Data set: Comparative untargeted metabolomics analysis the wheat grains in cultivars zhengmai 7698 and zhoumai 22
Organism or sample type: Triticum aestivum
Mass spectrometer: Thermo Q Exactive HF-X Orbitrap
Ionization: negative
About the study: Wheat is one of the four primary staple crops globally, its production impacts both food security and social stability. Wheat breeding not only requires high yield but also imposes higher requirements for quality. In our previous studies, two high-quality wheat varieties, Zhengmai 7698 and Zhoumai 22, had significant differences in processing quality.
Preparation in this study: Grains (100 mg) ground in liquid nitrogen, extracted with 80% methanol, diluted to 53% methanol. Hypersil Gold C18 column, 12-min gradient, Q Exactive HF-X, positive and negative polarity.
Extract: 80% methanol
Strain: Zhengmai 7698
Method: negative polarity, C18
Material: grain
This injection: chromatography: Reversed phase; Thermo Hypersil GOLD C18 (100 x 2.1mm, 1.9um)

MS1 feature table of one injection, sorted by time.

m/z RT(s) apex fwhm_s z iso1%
391.2468 600 1.1e6 5 - -
337.1919 601 3.6e6 6 1 15
367.3218 601 2.1e6 6 - -
347.2404 601 1.2e6 5 - -
583.5327 602 1.9e6 18 - -
679.6084 602 1.2e6 9 - -
847.3882 602 1.1e6 7 - -
339.2538 602 1.0e6 5 - -
702.4881 602 1.0e6 9 - -
686.5213 603 1.8e6 11 1 44
1007.5891 603 2.2e6 5 1 87
1125.3542 603 1.2e6 8 1 43
665.2925 604 1.8e6 6 1 28
313.2750 604 2.5e6 5 1 26
554.3465 605 2.6e6 7 1 30
494.3254 605 1.6e6 6 1 24
850.4832 606 2.2e6 14 1 45
433.3323 606 1.4e6 5 1 29
592.3627 607 2.1e6 6 1 30
918.4704 607 1.4e6 13 - -
782.4960 607 5.6e6 17 1 47
469.2839 607 1.8e6 6 1 34
435.2518 608 5.9e6 7 1 27
455.3166 608 2.6e6 5 1 34
503.2396 608 1.3e6 7 1 25
485.3483 608 1.7e6 7 1 32
368.3167 609 2.6e6 5 1 26
426.9233 609 1.5e6 18 - -
402.3011 609 1.2e6 5 - -
335.2205 609 1.2e6 8 - -
121.0283 610 6.1e6 22 - -
473.3273 610 2.0e6 7 - -
267.2330 610 1.9e6 9 - -
369.2800 610 7.0e6 4 1 27
874.4838 610 2.4e6 13 1 45
831.5957 610 2.2e6 24 - -
806.4962 611 6.7e6 14 1 46
446.9060 611 4.4e6 17 - -
341.3061 611 2.4e6 7 - -
713.2517 611 1.0e6 7 - -
